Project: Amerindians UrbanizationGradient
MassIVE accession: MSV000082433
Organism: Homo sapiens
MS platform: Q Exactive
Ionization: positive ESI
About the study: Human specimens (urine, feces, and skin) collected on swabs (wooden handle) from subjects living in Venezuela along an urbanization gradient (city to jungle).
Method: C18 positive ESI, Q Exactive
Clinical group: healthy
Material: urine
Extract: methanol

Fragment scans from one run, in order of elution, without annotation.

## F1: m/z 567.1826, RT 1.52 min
Intense: 259.0755, 277.0860, 303.0736
Moderate: 160.0285, 192.0335, 206.0492, 344.1288, 567.1775
Faint: 116.0021, 130.0501, 134.0127, 142.0178, 218.0495, 224.0601, 260.0588, 260.0799, 395.1288, 479.1973

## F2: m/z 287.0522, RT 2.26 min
Intense: 81.0702, 85.0286, 93.0701, 105.0700, 107.0858, 119.0859, 125.0963, 130.0504, 130.0653, 141.0656, 142.0866, 147.0810, 187.1116, 205.1229, 215.1072, 233.1176, 251.1277, 287.0532

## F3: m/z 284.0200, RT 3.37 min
Intense: 56.9654, 69.0704, 81.0702, 85.0286, 93.0702, 95.0857, 98.9754, 107.0856, 116.9861, 121.1011, 131.0856, 134.9963, 145.1016, 230.0365, 231.0446, 247.1699, 265.1799, 275.9976

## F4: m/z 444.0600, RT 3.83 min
Intense: 214.0422, 215.0499
Moderate: 250.0187
Faint: 216.0534

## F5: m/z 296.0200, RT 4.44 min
Intense: 215.0500, 250.0189
Moderate: 214.0422
Faint: 95.0858, 105.0341, 209.0970, 216.0540, 232.9291, 250.9383, 277.2159, 278.0145, 278.1473

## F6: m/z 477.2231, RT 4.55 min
Intense: 377.1323, 392.1561, 421.1587, 477.2205
Moderate: 181.0586, 197.0531, 240.0720, 393.1608
Faint: 95.0858, 111.0292, 138.0533, 180.0507, 183.0503, 346.2247, 378.1347, 422.1621

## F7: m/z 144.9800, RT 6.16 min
Intense: 121.9663
Moderate: 62.9295, 103.9557
Faint: 144.9823

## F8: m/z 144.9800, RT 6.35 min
Intense: 121.9663
Moderate: 62.9296, 103.9556
Faint: 144.9823

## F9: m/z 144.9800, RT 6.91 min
Intense: 121.9663
Moderate: 62.9295, 103.9557
Faint: 144.9823

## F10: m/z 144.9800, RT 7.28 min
Intense: 121.9662
Moderate: 62.9295, 103.9556
Faint: 144.9823

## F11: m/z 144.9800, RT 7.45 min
Intense: 121.9662
Moderate: 62.9295, 103.9556
Faint: 144.9822
